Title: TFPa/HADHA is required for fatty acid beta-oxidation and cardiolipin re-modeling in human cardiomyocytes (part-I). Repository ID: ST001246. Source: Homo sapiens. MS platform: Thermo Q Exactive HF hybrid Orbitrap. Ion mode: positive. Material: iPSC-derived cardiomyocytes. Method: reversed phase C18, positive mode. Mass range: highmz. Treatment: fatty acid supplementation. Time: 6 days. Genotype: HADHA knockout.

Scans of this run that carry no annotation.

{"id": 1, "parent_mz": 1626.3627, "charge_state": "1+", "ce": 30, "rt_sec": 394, "mzs": [86.0965,104.1070,124.9999,184.0734,185.0769,813.6846,814.6881], "intensities": [10.9,2.1,6.5,100.0,5.6,4.3,4.0]}

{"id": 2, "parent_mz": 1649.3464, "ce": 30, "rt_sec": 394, "mzs": [71.0729,86.0965,92.8481,146.9817,198.0888,304.2075,612.6077,652.6001,653.6024,776.4433,776.5932,777.5965,835.6660,836.6688], "intensities": [4.9,38.7,2.5,29.8,7.6,7.5,4.8,98.0,68.0,2.2,58.8,46.8,100.0,93.9]}

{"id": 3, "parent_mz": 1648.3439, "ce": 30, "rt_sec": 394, "mzs": [72.5079,86.0965,92.8477,146.9816,198.0887,304.2228,612.6076,652.6001,776.5923,835.6660,1648.3469], "intensities": [3.3,22.0,3.1,18.4,3.2,4.4,3.4,99.2,62.5,100.0,8.5]}

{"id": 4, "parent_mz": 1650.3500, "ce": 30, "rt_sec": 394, "mzs": [71.0732,86.0964,140.4642,146.9818,198.0900,210.5112,243.0704,304.2000,613.6079,652.6006,653.6042,653.7272,654.6050,753.3268,776.5932,777.5963,778.5986,835.6660,836.6696,837.6723,1145.2341,1491.1202], "intensities": [4.4,42.0,2.8,22.6,3.1,2.7,2.9,9.2,3.3,66.0,92.8,3.2,30.2,3.3,34.4,57.6,28.6,53.4,100.0,42.0,2.8,3.2]}

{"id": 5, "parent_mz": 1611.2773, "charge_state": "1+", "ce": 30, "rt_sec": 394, "mzs": [86.0963,125.0002,184.0734,185.0770,304.1991,813.6797,814.6836], "intensities": [10.0,2.8,100.0,2.8,4.7,2.9,2.5]}

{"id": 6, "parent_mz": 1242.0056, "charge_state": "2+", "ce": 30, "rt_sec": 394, "mzs": [71.0728,72.5082,86.0964,92.8482,146.9817,198.0887,304.2188,612.6088,652.6002,653.6025,654.6080,713.0908,776.5927,777.5973,835.6663,836.6677,1648.3356,1649.3234], "intensities": [2.8,2.7,27.8,2.0,22.1,2.4,8.9,2.2,100.0,32.3,3.1,2.9,69.3,24.7,91.7,35.1,5.8,6.0]}

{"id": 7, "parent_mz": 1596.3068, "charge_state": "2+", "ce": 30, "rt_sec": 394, "mzs": [71.0053,71.2964,86.0965,113.6560,146.9820,161.0269,184.0737,304.2237,498.1484,626.5859,652.6012,653.6003,657.5859,713.5300,750.5757,776.5942,777.5917,809.6507,836.6611,1596.2847,2482.1499,2521.1267], "intensities": [5.3,5.5,27.1,5.3,11.7,5.5,65.1,28.2,5.7,78.6,7.5,7.5,57.9,9.6,90.4,8.9,7.0,100.0,6.5,34.2,6.7,6.2]}

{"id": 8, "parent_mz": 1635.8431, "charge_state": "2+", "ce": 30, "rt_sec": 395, "mzs": [86.0964,97.4864,98.3036,146.9819,184.0737,192.3855,300.5522,304.1916,304.2299,356.5305,626.5800,652.6004,653.6054,750.5742,776.5924,777.5925,809.6468,835.6669,836.6745,837.6749,1622.3140], "intensities": [24.8,5.4,5.8,23.8,11.8,5.7,6.6,11.6,12.2,5.5,23.6,72.9,41.8,11.7,54.7,25.2,37.1,100.0,44.8,8.7,7.1]}

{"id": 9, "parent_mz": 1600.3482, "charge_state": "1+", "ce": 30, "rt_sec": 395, "mzs": [86.0964,124.9998,184.0733,185.0769,788.6751,813.6848,814.6866], "intensities": [11.5,6.5,100.0,6.0,2.3,2.6,2.6]}

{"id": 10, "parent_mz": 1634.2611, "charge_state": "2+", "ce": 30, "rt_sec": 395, "mzs": [72.3599,86.0965,91.9887,93.9170,117.6059,146.9818,184.0732,304.1926,304.2301,325.5296,564.3416,626.5839,652.5976,653.6036,710.8741,762.8206,776.5862,777.5918,835.6675,836.6664,1561.6713,2754.4626], "intensities": [9.5,37.4,9.0,8.1,9.4,36.8,17.4,21.2,16.0,8.2,9.3,9.8,100.0,59.0,10.8,9.5,46.0,51.6,87.2,93.1,10.0,12.4]}

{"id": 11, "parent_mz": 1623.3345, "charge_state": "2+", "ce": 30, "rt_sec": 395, "mzs": [86.0965,146.9819,198.0882,247.0220,304.2221,504.6182,626.5843,627.5916,652.5994,653.6027,712.8984,750.5783,751.5812,776.5930,777.5943,809.6492,810.6542,835.6665,836.6680,973.3141,1391.3862,1623.3381], "intensities": [70.6,42.4,6.2,3.7,17.2,3.7,89.2,58.6,84.7,59.6,5.1,63.6,57.5,54.5,48.5,94.8,82.5,91.0,100.0,4.1,3.8,70.0]}

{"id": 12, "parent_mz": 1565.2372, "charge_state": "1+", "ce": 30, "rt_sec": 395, "mzs": [73.3239,74.9869,86.0965,100.4485,107.0025,140.6081,146.9817,184.0734,304.2226,652.5998,653.6028,710.6017,776.5896,777.5910,809.6464,835.6661,836.6678], "intensities": [13.0,13.6,29.3,12.3,12.6,17.0,15.9,21.3,50.1,72.6,74.2,23.6,29.3,54.0,49.6,100.0,96.0]}

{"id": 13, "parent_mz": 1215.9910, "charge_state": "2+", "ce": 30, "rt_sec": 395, "mzs": [86.0965,89.9577,108.4811,128.5747,146.9814,304.1944,325.2993,626.5861,627.5825,652.5988,653.5995,666.4991,713.5538,750.5756,751.5742,776.5928,809.6505,810.6462,835.6661,836.6720,1423.1776,1623.3030], "intensities": [35.4,3.1,3.3,3.1,22.1,11.4,3.5,66.4,20.1,36.9,12.9,3.5,3.7,56.9,12.2,31.2,100.0,35.9,51.3,21.9,3.6,4.4]}

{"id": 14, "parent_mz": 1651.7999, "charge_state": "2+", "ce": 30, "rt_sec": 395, "mzs": [86.0965,146.9814,184.0738,304.1911,304.2256,312.4306,465.0468,530.6958,626.5837,627.5904,652.6002,653.6036,710.8347,750.5689,776.5941,777.5945,809.6422,835.6649,836.6678,838.6517,1572.3615,2581.2720], "intensities": [58.4,23.4,22.9,25.7,26.4,12.3,13.3,11.7,28.9,15.6,99.1,49.5,23.6,19.7,100.0,55.4,23.5,82.6,20.9,14.2,16.8,14.2]}

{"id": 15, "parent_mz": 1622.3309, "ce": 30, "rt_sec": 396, "mzs": [86.0965,88.0787,92.8482,96.3897,116.4904,128.8298,146.9820,184.0739,198.0893,200.9314,304.1918,304.2304,626.5846,652.5995,712.6500,750.5779,776.5891,809.6500,835.6676,952.3107,1012.2144,1200.4337], "intensities": [42.7,2.5,2.9,2.5,2.5,2.5,28.9,4.1,4.3,2.8,6.0,5.0,76.7,84.6,4.7,50.8,50.6,89.1,100.0,2.5,2.6,2.6]}

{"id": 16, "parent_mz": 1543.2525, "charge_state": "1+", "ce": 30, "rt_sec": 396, "mzs": [73.4355,91.1913,109.6258,114.5371,132.8058,148.5619,184.0734,304.2167,710.9030,1256.6193,1478.0447], "intensities": [6.0,7.1,6.1,5.8,6.6,7.4,100.0,34.7,7.7,8.6,8.1]}

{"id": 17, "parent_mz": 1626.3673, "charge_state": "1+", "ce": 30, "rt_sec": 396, "mzs": [86.0964,124.9998,184.0734,185.0768,304.2214,813.6791,814.6906], "intensities": [10.3,5.7,100.0,5.6,2.2,5.1,4.9]}

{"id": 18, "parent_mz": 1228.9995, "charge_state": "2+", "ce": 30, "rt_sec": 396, "mzs": [86.0965,125.7380,146.9820,292.3148,304.2202,433.7192,626.5825,627.5859,652.6000,653.6035,710.8051,750.5794,751.5784,776.4442,776.5922,777.5927,809.6516,810.6516,835.6674,836.6687,837.6804,1623.2891], "intensities": [34.1,5.1,29.0,3.8,15.2,4.0,46.6,15.2,100.0,35.5,5.3,43.1,20.8,4.5,75.6,33.3,56.2,23.4,94.9,45.5,4.4,4.7]}

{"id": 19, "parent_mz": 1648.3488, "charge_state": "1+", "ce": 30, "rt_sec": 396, "mzs": [86.0964,99.3258,146.9818,194.1976,304.2007,626.5783,652.5999,653.6010,776.5867,777.5919,835.6631,836.6660,1234.5269], "intensities": [38.8,6.9,28.2,6.1,36.5,6.5,100.0,61.3,54.4,60.0,93.8,91.8,8.4]}

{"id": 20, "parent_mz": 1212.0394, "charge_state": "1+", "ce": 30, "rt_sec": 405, "mzs": [304.2184,617.5111,617.6286], "intensities": [5.4,100.0,2.3]}

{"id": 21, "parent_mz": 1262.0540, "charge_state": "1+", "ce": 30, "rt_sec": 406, "mzs": [73.8751,304.2095,355.0453,617.5068,667.5269,676.3140,886.3309], "intensities": [3.1,17.5,3.6,6.5,100.0,3.6,3.4]}

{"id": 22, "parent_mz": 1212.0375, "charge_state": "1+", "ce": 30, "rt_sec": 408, "mzs": [304.2108,617.5107], "intensities": [4.0,100.0]}

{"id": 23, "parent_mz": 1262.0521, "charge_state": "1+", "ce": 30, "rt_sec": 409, "mzs": [116.8512,304.1978,616.5579,617.5019,667.5275,668.5287,711.0798,1107.3770], "intensities": [3.1,8.7,7.4,5.7,100.0,5.8,4.6,3.9]}

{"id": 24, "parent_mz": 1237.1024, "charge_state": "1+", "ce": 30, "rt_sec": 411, "mzs": [304.2217,616.5640,642.5845,643.5270,688.1223,710.7465,721.0656,775.8744,933.0944], "intensities": [8.3,100.0,4.9,12.4,2.3,2.7,2.3,2.3,2.6]}

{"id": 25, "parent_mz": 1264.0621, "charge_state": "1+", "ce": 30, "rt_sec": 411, "mzs": [71.0415,194.9931,218.9216,254.0562,304.1970,642.5768,643.5230,1032.4624], "intensities": [4.3,4.0,4.2,4.1,18.0,14.3,100.0,4.1]}

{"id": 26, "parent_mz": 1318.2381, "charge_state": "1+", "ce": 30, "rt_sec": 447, "mzs": [304.2177,670.6107,711.0173], "intensities": [7.1,100.0,2.1]}

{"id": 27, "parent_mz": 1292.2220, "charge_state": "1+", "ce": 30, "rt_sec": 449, "mzs": [304.2227,644.5936,670.6106,711.0252], "intensities": [5.1,48.4,100.0,2.5]}

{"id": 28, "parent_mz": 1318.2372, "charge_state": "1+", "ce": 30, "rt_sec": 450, "mzs": [74.5090,670.6106], "intensities": [3.6,100.0]}

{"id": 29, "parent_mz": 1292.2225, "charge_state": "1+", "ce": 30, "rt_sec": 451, "mzs": [304.2234,644.5945,670.6109], "intensities": [3.1,50.0,100.0]}

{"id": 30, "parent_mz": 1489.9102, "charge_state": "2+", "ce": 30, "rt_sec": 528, "mzs": [260.9300,278.9405,288.9603,300.9226,304.2044,435.1885,461.2034,571.1821,593.1603,597.1961,619.1754,712.1506,771.4418,797.4618,873.4001,889.1114,899.4178,1187.6770,1209.6592,1489.9133,2426.7971,2737.6335], "intensities": [5.2,17.4,3.5,11.3,17.1,6.6,23.8,22.3,12.5,50.3,29.0,4.5,4.2,4.5,58.9,3.5,76.6,4.3,6.5,100.0,4.1,3.6]}

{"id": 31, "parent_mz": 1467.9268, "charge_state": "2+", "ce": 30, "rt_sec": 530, "mzs": [81.0698,95.0855,107.0849,109.1017,124.9371,198.9747,278.9408,296.9508,304.2229,461.2034,573.4849,597.1910,599.5019,600.5054,712.1223,715.4266,741.4394,851.4163,869.4271,877.4298,895.4487,1467.9275], "intensities": [18.3,20.8,3.8,3.4,3.5,23.6,77.9,29.2,13.1,11.5,27.1,4.9,36.2,3.8,3.7,4.3,4.9,20.8,35.6,21.8,33.8,100.0]}

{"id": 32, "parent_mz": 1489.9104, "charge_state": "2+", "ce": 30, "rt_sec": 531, "mzs": [260.9313,277.3735,278.9421,304.1872,304.2278,461.2055,571.1761,597.1957,619.1815,712.1927,715.4224,771.4562,797.4575,873.4064,899.4154,1187.6880,1209.6644,1407.5259,1489.9131,1663.5607,1855.4109,2571.3232], "intensities": [4.0,3.4,11.1,6.1,5.6,21.7,12.1,48.5,22.0,3.5,3.5,3.7,3.5,52.8,49.0,4.8,6.8,3.6,100.0,3.8,3.9,3.8]}

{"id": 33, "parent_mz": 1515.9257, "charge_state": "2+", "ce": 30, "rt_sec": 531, "mzs": [86.6893,151.6663,168.4293,260.9292,278.9406,300.9230,304.2205,461.2047,597.1960,619.1807,685.9171,797.4671,877.4326,899.4167,1213.6998,1235.6769,1515.9250,2802.6143], "intensities": [2.8,2.8,3.7,9.2,13.1,6.2,11.1,28.2,58.7,29.2,3.2,11.9,4.4,100.0,5.7,6.5,74.9,3.8]}

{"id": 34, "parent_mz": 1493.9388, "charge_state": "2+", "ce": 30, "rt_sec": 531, "mzs": [79.0542,81.0700,93.0700,95.0856,107.0853,109.1013,121.1008,133.1007,142.9484,198.9746,263.2381,278.9404,296.9514,304.2237,461.2037,597.1938,599.5039,741.4407,877.4330,895.4450,899.4185,1493.9435], "intensities": [3.9,27.1,4.4,15.8,2.9,9.0,4.3,3.5,4.3,41.9,2.8,100.0,36.9,6.0,26.9,16.0,53.5,13.5,33.6,64.6,3.6,84.9]}

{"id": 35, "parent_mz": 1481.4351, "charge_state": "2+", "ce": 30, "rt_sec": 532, "mzs": [70.7171,81.0702,98.7008,137.4201,180.5692,198.9738,229.2782,274.9680,278.9402,296.9496,304.2033,356.7619,365.5397,365.9760,461.2047,599.5013,838.6288,877.4261,895.4367,1294.2457,2735.0691], "intensities": [14.6,14.9,13.7,15.1,15.2,18.2,15.9,19.2,100.0,16.8,72.0,13.4,15.7,14.0,15.4,28.3,16.9,16.2,29.6,16.1,17.1]}

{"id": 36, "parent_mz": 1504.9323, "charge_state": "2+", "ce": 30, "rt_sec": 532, "mzs": [81.0698,95.0855,198.9750,278.9417,296.9513,300.9247,304.1870,304.2277,461.2040,597.2004,598.1992,599.4998,619.1789,741.4319,877.4312,895.4492,899.4150,900.4149,1493.9258,1494.9285,1515.9286,1516.9150], "intensities": [18.8,14.4,40.5,89.5,32.7,14.3,21.3,30.7,63.9,74.9,14.8,61.1,52.0,13.6,35.2,58.0,100.0,41.6,54.6,43.7,69.7,65.1]}

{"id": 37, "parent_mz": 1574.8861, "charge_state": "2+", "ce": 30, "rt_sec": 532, "mzs": [83.8215,114.1055,115.2247,210.7899,238.7835,300.9233,304.1903,376.0244,420.3404,425.1949,461.2029,597.1971,598.1927,619.1733,899.4182,900.4248,1516.9030,1574.8644,1642.8693,1698.6403,1699.1433,2534.3438], "intensities": [13.2,14.2,12.1,13.9,14.1,24.5,32.6,13.8,13.9,16.7,26.5,84.0,16.3,22.4,76.8,100.0,54.0,74.6,17.9,15.5,19.9,18.2]}

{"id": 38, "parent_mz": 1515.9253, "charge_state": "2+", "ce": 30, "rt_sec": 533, "mzs": [78.4671,164.9302,168.4301,198.9743,260.9309,278.9403,300.9232,304.2113,461.2037,575.2088,597.1971,619.1777,712.1805,797.4709,877.4398,899.4188,900.4249,917.4136,1213.7019,1235.6855,1515.9242], "intensities": [2.0,3.8,2.8,2.9,8.0,16.6,9.3,10.2,27.2,2.2,60.6,33.0,2.2,8.2,3.5,100.0,2.2,2.0,3.6,9.5,96.9]}

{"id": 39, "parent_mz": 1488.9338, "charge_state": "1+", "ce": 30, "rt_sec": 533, "mzs": [290.9406,304.1948,308.9424,473.1968,591.1766,599.5031,670.9202,710.8810,867.8276,889.4354,890.4346], "intensities": [100.0,60.3,20.3,30.7,92.8,64.2,21.8,18.7,21.2,36.7,81.8]}

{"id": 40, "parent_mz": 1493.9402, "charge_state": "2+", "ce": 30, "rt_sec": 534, "mzs": [79.0542,81.0700,93.0698,95.0858,107.0856,109.1012,123.1171,124.9379,142.9483,198.9745,260.9319,263.2379,278.9406,296.9515,304.2060,461.2047,597.2019,599.5037,741.4414,877.4366,895.4481,1493.9451], "intensities": [4.6,22.6,6.9,17.7,4.7,8.9,6.2,5.2,6.2,36.7,6.4,5.9,99.8,40.4,7.9,29.0,12.3,59.3,20.4,44.1,69.7,100.0]}

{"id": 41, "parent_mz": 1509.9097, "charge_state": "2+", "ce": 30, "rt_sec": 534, "mzs": [124.1745,152.1549,181.3199,232.1689,304.1972,312.9241,335.3320,472.3046,599.5009,613.1592,893.4038,911.4133,1012.6011,2036.9524,2097.0559,2254.7446], "intensities": [9.3,8.9,8.2,9.1,20.7,8.7,10.5,8.1,33.3,35.2,100.0,14.3,10.1,8.7,11.3,10.1]}

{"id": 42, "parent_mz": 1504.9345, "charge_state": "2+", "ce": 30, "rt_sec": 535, "mzs": [81.0699,95.0852,198.9742,278.9404,296.9519,304.1913,304.2305,461.2036,597.1970,598.2061,599.4999,600.5075,877.4224,895.4419,896.4462,899.4164,900.4277,901.4240,1494.9308,1495.9431,1516.9342,1517.9264], "intensities": [20.1,11.2,40.5,100.0,18.5,20.9,19.3,45.9,71.2,11.5,29.7,35.3,17.7,57.7,12.8,41.2,61.3,12.8,16.3,38.0,31.2,35.6]}

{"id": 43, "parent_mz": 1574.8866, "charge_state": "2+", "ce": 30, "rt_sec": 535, "mzs": [70.7359,71.6194,80.3276,152.3830,278.9429,304.2206,461.2016,597.1932,598.2032,619.1776,710.8803,899.4124,900.4106,1179.4020,1516.9039,1574.8917,2973.1431], "intensities": [13.2,12.1,10.8,12.2,12.5,56.2,21.4,60.1,17.2,26.0,18.2,100.0,69.2,12.6,66.3,83.8,13.6]}

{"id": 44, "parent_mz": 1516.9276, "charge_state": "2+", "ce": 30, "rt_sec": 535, "mzs": [164.9298,168.5417,198.9744,260.9303,278.9406,300.9221,304.2120,340.9546,461.2040,462.2065,597.1964,598.1990,619.1787,620.1819,797.4700,877.4312,899.4175,900.4201,900.6102,1213.6956,1236.6809,1516.9253], "intensities": [5.0,3.4,10.6,13.3,21.3,12.2,6.6,6.0,28.0,10.6,52.7,23.5,33.6,12.3,6.3,3.0,77.5,59.1,2.6,3.1,8.7,100.0]}

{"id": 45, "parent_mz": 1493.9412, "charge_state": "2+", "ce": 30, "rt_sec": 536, "mzs": [79.0544,81.0699,83.0856,93.0698,95.0854,109.1011,121.1014,123.1172,142.9484,198.9745,260.9304,263.2375,278.9405,296.9514,304.2134,461.2036,597.1975,599.5043,741.4418,877.4355,895.4471,1493.9429], "intensities": [6.1,27.1,6.0,6.6,19.7,8.2,5.2,7.3,5.8,36.1,7.7,4.9,99.4,42.0,7.5,24.1,11.0,63.6,19.0,47.3,72.0,100.0]}

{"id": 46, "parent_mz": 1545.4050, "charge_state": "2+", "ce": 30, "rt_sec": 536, "mzs": [80.9481,83.6372,112.9945,278.9400,304.1862,304.2269,360.3818,461.2022,597.1948,619.1836,765.6535,899.4136,900.4160,1015.2133,1515.9232,1767.0347,1922.6488,2653.9800,2679.7566], "intensities": [11.5,9.6,8.5,17.9,19.5,32.5,10.3,36.2,59.6,30.6,10.1,100.0,31.3,13.1,33.9,11.7,10.2,10.9,12.3]}

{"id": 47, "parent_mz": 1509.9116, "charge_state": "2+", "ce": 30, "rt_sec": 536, "mzs": [76.4332,84.4172,106.1046,142.2677,182.5475,222.1720,304.1925,304.2330,306.3360,312.9231,351.7312,599.4992,613.1592,757.4116,817.6655,885.4593,893.4033,911.4407,1509.8997,1945.7732], "intensities": [8.9,8.9,8.9,8.8,9.0,9.5,28.1,17.3,9.8,8.7,11.2,16.2,42.3,9.6,9.2,9.3,100.0,11.5,47.1,10.7]}

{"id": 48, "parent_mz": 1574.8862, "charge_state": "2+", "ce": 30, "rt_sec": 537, "mzs": [74.0720,98.4172,122.2772,277.5758,304.2120,332.4942,332.5404,461.2025,517.3016,597.1974,598.1993,619.1791,626.8734,712.3730,899.4160,900.4173,1516.9238,1574.8710], "intensities": [10.0,9.5,10.0,10.0,59.9,12.0,11.4,22.2,11.1,77.2,14.3,19.0,12.7,15.6,100.0,59.4,72.0,70.0]}

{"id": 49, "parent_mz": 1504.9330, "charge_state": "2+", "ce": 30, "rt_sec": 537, "mzs": [81.0701,95.0855,198.9742,260.9308,278.9403,296.9517,304.2160,461.2043,597.1984,599.5048,619.1805,710.9161,741.4338,877.4339,895.4453,899.4149,900.4141,1493.9286,1494.9288,1515.9226,1516.9192,1772.7882], "intensities": [13.3,9.5,36.8,13.1,89.6,32.2,31.7,50.0,46.3,27.2,27.2,8.6,11.0,30.1,44.7,100.0,36.4,25.7,26.5,48.7,30.5,8.4]}

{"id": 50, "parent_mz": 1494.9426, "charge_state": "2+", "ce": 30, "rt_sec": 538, "mzs": [79.0542,81.0699,95.0857,109.1011,123.1170,124.9379,198.9743,278.9407,296.9519,304.1924,461.2037,462.2097,597.2008,599.5048,600.5082,741.4474,742.4455,877.4368,878.4352,895.4480,896.4488,1494.9459], "intensities": [4.5,23.5,17.1,7.6,8.3,7.2,31.3,89.2,38.4,4.5,16.3,6.8,11.3,38.1,25.6,10.5,7.6,19.6,17.4,40.2,37.9,100.0]}

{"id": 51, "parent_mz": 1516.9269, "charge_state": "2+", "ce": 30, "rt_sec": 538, "mzs": [168.5414,198.9747,260.9296,278.9402,300.9214,304.1950,340.9537,461.2022,462.2083,597.1968,598.1989,619.1801,620.1844,712.1174,797.4721,798.4755,877.4352,899.4165,900.4220,1214.7013,1236.6775,1516.9253], "intensities": [2.5,8.9,12.6,19.6,13.1,7.1,3.4,27.7,8.2,52.2,17.2,30.6,12.2,3.0,2.8,2.4,2.3,50.6,45.4,3.2,2.3,100.0]}

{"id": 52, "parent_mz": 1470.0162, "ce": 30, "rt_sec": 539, "mzs": [81.0697,148.1941,210.2583,304.2226,599.5007,600.5085,601.5106,602.5247,611.8937,740.5395,924.2554], "intensities": [19.3,13.9,12.2,44.3,30.3,100.0,87.7,15.4,14.0,14.4,14.0]}

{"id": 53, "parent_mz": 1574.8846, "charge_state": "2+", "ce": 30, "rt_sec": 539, "mzs": [72.7983,94.4519,200.0039,278.9388,304.1948,304.2345,597.1932,899.4099,900.4191,958.7779,1176.7659,1516.9115,1574.8676,2108.5808], "intensities": [16.0,18.1,15.4,24.2,65.3,37.0,81.6,100.0,89.5,17.3,18.9,70.5,93.3,19.8]}

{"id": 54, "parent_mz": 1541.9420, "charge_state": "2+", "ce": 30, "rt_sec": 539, "mzs": [72.8211,73.0247,150.2170,183.3478,198.9745,248.4765,278.9407,304.2254,461.2042,468.9930,539.7079,597.1990,619.1733,623.2040,645.1946,710.8232,899.4161,925.4282,1056.3600,1261.6687,1470.8838,1541.9319], "intensities": [5.7,5.8,6.7,6.1,6.1,6.4,6.5,25.4,11.9,6.1,5.7,41.2,29.0,11.0,8.0,7.6,50.5,42.4,7.2,6.5,6.6,100.0]}

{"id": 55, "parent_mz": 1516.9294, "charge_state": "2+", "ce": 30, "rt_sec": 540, "mzs": [164.9298,260.9311,278.9412,300.9236,304.1951,304.2354,340.9505,461.2040,462.2076,597.1968,598.1977,619.1785,620.1783,710.9488,726.8195,797.4824,899.4160,900.4207,1236.6760,1237.0005,1516.9270,2476.3394], "intensities": [4.9,9.2,25.5,14.5,15.5,8.4,5.9,29.9,6.9,53.7,26.6,30.9,6.8,5.1,4.7,5.5,66.5,54.3,5.7,4.6,100.0,4.6]}

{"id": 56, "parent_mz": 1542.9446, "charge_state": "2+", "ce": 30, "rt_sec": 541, "mzs": [100.8066,104.1032,164.9294,198.9752,278.9412,300.9221,304.2039,458.3469,461.2043,597.1931,598.2010,619.1752,623.2076,712.5678,899.4236,900.4189,925.4336,926.4407,984.8379,1030.2156,1195.6104,1542.9427], "intensities": [9.8,7.5,8.6,8.7,30.8,8.8,43.9,9.3,38.3,53.7,14.9,31.3,10.4,13.2,55.3,37.6,44.8,53.8,8.0,10.1,8.2,100.0]}

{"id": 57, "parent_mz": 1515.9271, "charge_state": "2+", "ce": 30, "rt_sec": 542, "mzs": [77.6208,86.4324,112.8037,146.6896,198.9742,260.9304,278.9405,304.2321,361.4274,395.4128,461.2021,597.1938,619.1787,712.4083,899.4198,1043.5581,1515.9135,1751.8057,1765.4208,1805.6205], "intensities": [8.2,8.0,7.8,8.2,11.7,12.2,9.7,17.2,9.7,7.8,37.8,76.3,46.3,14.1,100.0,8.4,97.2,8.9,9.9,9.9]}

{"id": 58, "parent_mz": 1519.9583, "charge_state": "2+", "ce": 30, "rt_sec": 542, "mzs": [81.0700,95.0855,109.1013,123.1168,142.9467,198.9740,278.9412,296.9506,304.2242,461.2039,597.1949,599.5032,625.5159,872.0261,877.4432,895.4377,903.4521,921.4556,1519.9609,2134.0859,2968.6702], "intensities": [10.0,9.1,6.4,7.8,5.5,38.7,81.5,30.5,21.9,9.1,6.2,25.8,20.9,5.6,17.1,33.8,22.7,29.2,100.0,7.6,6.2]}

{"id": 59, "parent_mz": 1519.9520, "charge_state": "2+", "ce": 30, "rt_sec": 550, "mzs": [81.0700,88.2257,95.0852,104.8001,158.2394,198.9740,206.7064,278.9406,296.9507,304.1914,304.2276,597.1941,601.5195,623.4988,895.4442,901.4233,919.4469,921.4523,1146.8335,1519.9528,1532.4642,2817.0522], "intensities": [13.7,8.6,17.5,8.9,8.5,43.2,8.0,100.0,36.4,18.6,31.2,9.9,14.0,11.3,11.3,16.0,12.0,16.3,9.9,79.5,9.8,12.0]}

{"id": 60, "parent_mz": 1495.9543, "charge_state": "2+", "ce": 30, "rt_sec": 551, "mzs": [81.0698,83.0855,95.0857,109.1012,121.1009,142.9482,198.9740,274.9695,278.9406,296.9508,304.2309,461.2031,463.2144,597.1951,599.4990,601.5167,741.4365,877.4301,879.4412,895.4421,897.4653,1495.9562], "intensities": [21.8,3.9,26.3,5.8,3.9,4.0,41.4,4.3,100.0,45.3,6.8,23.6,4.6,4.8,28.2,31.6,12.5,18.0,22.1,36.6,31.5,67.6]}
